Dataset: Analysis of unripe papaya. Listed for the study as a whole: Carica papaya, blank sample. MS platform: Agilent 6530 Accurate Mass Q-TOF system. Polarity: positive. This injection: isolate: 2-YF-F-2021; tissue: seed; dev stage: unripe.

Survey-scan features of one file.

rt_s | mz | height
915 | 272.183 | 6.0e3
921 | 254.173 | 4.1e3
943 | 344.225 | 4.1e3
946 | 376.097 | 4.0e3
951 | 256.188 | 1.1e5
952 | 406.166 | 4.2e3
952 | 406.168 | 4.3e3
970 | 388.250 | 6.5e3
976 | 322.119 | 7.9e3
980 | 249.054 | 9.8e3
980 | 306.044 | 5.1e3
980 | 276.024 | 1.5e4
980 | 88.039 | 1.3e4
980 | 750.139 | 1.0e4
980 | 116.033 | 7.1e3
980 | 301.064 | 4.7e3
980 | 734.162 | 2.1e4
980 | 249.555 | 3.8e3
981 | 238.069 | 8.7e5
981 | 260.051 | 5.5e4
981 | 220.058 | 4.3e4
981 | 497.106 | 3.6e4
981 | 529.049 | 6.7e3
981 | 513.077 | 5.9e3
981 | 123.043 | 5.4e3
981 | 194.080 | 6.6e3
981 | 393.074 | 4.9e3
981 | 105.033 | 1.1e4
981 | 142.031 | 5.5e3
982 | 257.062 | 6.6e3
982 | 159.543 | 5.3e3
982 | 151.036 | 1.3e4
986 | 508.126 | 4.1e3
990 | 328.711 | 8.8e3
990 | 328.209 | 2.0e4
993 | 136.074 | 2.6e4
994 | 432.277 | 7.0e3
1003 | 246.176 | 7.4e3
1005 | 291.083 | 4.5e3
1011 | 292.079 | 3.9e3
1014 | 476.302 | 5.4e3
1021 | 266.173 | 1.4e4
1021 | 531.340 | 9.6e3
1022 | 266.676 | 5.3e3
1027 | 252.085 | 1.1e4
1034 | 246.176 | 1.2e5
1035 | 491.344 | 1.3e5
1039 | 237.170 | 4.5e3
1043 | 247.685 | 5.4e3
1043 | 247.183 | 1.8e4
1045 | 491.344 | 2.6e4
1046 | 246.176 | 2.5e4
1047 | 407.287 | 6.0e3
1047 | 478.357 | 6.0e3
1047 | 238.975 | 4.7e3
1047 | 537.270 | 4.0e3
1048 | 475.350 | 9.6e5
1048 | 229.173 | 4.0e3
1048 | 238.179 | 1.7e6
1048 | 220.168 | 8.1e3
1053 | 127.071 | 6.8e3
1057 | 220.168 | 6.5e3
1058 | 238.179 | 1.2e6
1058 | 475.350 | 1.0e6
1058 | 537.270 | 3.8e3
1058 | 407.287 | 4.7e3
1063 | 252.157 | 5.4e3
1065 | 360.103 | 6.2e3
1066 | 176.069 | 5.4e3
1066 | 376.076 | 7.2e3
1066 | 355.147 | 1.9e4
1069 | 238.802 | 4.4e3
1069 | 475.350 | 4.0e5
1079 | 127.071 | 7.3e3
1089 | 329.115 | 3.8e3
1091 | 245.168 | 1.3e4
1093 | 251.186 | 4.0e3
1097 | 183.184 | 1.9e4
1097 | 168.047 | 5.8e3
1102 | 239.688 | 5.0e3
1103 | 477.365 | 1.5e4
1103 | 239.186 | 1.5e4
1112 | 251.184 | 7.7e3
1116 | 475.350 | 6.1e3
1118 | 457.118 | 4.4e4
1128 | 252.085 | 3.6e4
1131 | 182.189 | 1.3e4
1136 | 323.104 | 5.3e3
1137 | 252.194 | 7.2e3
1145 | 252.196 | 6.2e3
1157 | 149.044 | 4.6e3
1159 | 149.044 | 3.9e3
1168 | 180.157 | 5.8e3
1169 | 127.023 | 4.7e3
1178 | 346.074 | 5.9e3
1179 | 89.060 | 1.0e4
1179 | 101.096 | 4.7e3
1179 | 163.131 | 1.0e5
1179 | 107.070 | 2.3e4
1189 | 241.202 | 4.5e3
1197 | 125.985 | 3.9e3
1207 | 207.157 | 8.7e3
1228 | 183.077 | 5.7e3
1253 | 168.048 | 4.6e3
1263 | 171.148 | 6.3e3
1265 | 186.223 | 8.8e3
1266 | 186.219 | 1.1e4
1266 | 110.008 | 8.5e3
1287 | 127.072 | 8.8e3
1323 | 188.199 | 1.1e4
1324 | 143.070 | 4.2e3
1326 | 175.095 | 4.6e3
1349 | 246.241 | 5.4e3
1365 | 163.131 | 4.5e3
1374 | 226.178 | 5.4e3
1374 | 244.189 | 8.5e3
1386 | 151.036 | 4.8e3
1402 | 125.985 | 3.8e3
1410 | 59.050 | 5.2e3
1411 | 191.163 | 1.3e4
1411 | 115.111 | 4.7e3
1414 | 261.110 | 4.5e3
1414 | 163.074 | 1.3e4
1414 | 163.131 | 4.8e3
1414 | 261.107 | 4.7e3
1423 | 115.075 | 5.0e3
1424 | 221.136 | 4.0e3
1437 | 151.034 | 5.0e3
1442 | 163.074 | 7.6e4
1442 | 240.129 | 7.6e3
1455 | 261.107 | 5.4e4
1456 | 163.074 | 2.0e5
1456 | 277.081 | 1.1e4
1456 | 123.043 | 4.2e3
1456 | 239.126 | 2.5e5
1457 | 117.090 | 2.7e4
1457 | 270.168 | 9.1e3
1457 | 59.050 | 2.1e4
1463 | 206.145 | 4.4e3
1464 | 222.168 | 8.0e3
1465 | 205.142 | 3.5e4
1465 | 87.044 | 1.6e4
1469 | 141.957 | 4.5e3
1480 | 163.129 | 5.1e3
1486 | 228.194 | 2.9e4
1486 | 275.275 | 8.2e3
1488 | 274.272 | 4.3e4
1493 | 261.109 | 5.6e3
1493 | 192.136 | 4.6e3
1494 | 230.245 | 6.7e3
1496 | 261.107 | 5.4e3
1498 | 237.110 | 6.7e3
1502 | 151.034 | 4.9e3
1518 | 223.062 | 4.1e3
1520 | 237.110 | 2.0e4
1520 | 158.152 | 1.9e4
1520 | 115.075 | 1.2e4
1520 | 254.137 | 4.7e3
1522 | 272.255 | 4.1e3
1530 | 249.203 | 5.8e3
1532 | 219.185 | 7.5e3
1562 | 127.059 | 5.6e3
1562 | 151.020 | 4.5e3
1563 | 110.008 | 7.0e3
1563 | 163.130 | 4.0e3
1564 | 151.034 | 4.6e3
1565 | 121.064 | 9.4e3
1565 | 182.062 | 3.8e3
1565 | 267.121 | 1.3e4
1565 | 431.213 | 6.5e3
1566 | 281.100 | 5.1e3
1566 | 141.957 | 3.8e3
1566 | 387.178 | 3.2e5
1566 | 404.204 | 3.2e5
1566 | 418.219 | 4.7e4
1566 | 369.166 | 4.9e3
1566 | 425.133 | 2.3e4
1566 | 445.230 | 2.3e4
1566 | 409.159 | 1.5e4
1566 | 513.241 | 8.1e3
1566 | 105.069 | 7.2e3
1566 | 432.231 | 4.7e3
1567 | 178.121 | 4.9e3
1570 | 239.126 | 6.2e3
1570 | 127.071 | 5.5e3
1571 | 163.060 | 6.1e3
1571 | 163.116 | 4.2e3
1572 | 109.998 | 6.9e3
1573 | 230.228 | 2.9e4
1573 | 230.246 | 2.9e4
1574 | 127.060 | 6.5e3
1574 | 388.180 | 4.3e3
1579 | 261.108 | 3.8e3
1580 | 239.126 | 7.0e3
1593 | 409.159 | 4.4e3
1594 | 418.218 | 3.7e3
1594 | 387.177 | 1.5e4
1598 | 110.008 | 7.7e3
1605 | 239.127 | 6.6e3
1607 | 127.023 | 3.9e3
